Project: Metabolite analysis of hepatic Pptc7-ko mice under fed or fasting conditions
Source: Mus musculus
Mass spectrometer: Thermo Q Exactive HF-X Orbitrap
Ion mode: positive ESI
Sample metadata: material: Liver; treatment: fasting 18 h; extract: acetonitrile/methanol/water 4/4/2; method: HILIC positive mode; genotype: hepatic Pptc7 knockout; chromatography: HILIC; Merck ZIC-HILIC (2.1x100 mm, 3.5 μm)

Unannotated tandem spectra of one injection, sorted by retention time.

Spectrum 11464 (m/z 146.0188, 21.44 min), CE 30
strong (>30%): 57.034 124.833 131.853

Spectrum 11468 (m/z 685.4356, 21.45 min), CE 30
strong (>30%): 685.436

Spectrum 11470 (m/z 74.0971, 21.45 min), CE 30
strong (>30%): 74.097
medium (5-30%): 56.050 57.034 57.045
weak (<5%): 57.071 70.066

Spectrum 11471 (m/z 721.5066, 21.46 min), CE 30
strong (>30%): 59.061

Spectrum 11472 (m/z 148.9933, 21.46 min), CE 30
strong (>30%): 121.028 121.040

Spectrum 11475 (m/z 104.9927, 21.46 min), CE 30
strong (>30%): 50.912 91.046

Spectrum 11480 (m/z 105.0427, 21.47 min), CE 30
strong (>30%): 50.128 51.955 53.403 57.413 57.544 68.554 72.510 77.515 91.601 92.698 100.653

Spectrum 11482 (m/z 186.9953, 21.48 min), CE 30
strong (>30%): 104.993

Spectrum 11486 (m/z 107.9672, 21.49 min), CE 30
strong (>30%): 67.090 74.060 81.045 107.967

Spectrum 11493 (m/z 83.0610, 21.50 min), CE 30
strong (>30%): 83.061
medium (5-30%): 56.050

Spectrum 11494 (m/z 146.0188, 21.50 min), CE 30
strong (>30%): 54.031 125.954

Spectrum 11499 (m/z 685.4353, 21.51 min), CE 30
strong (>30%): 685.436
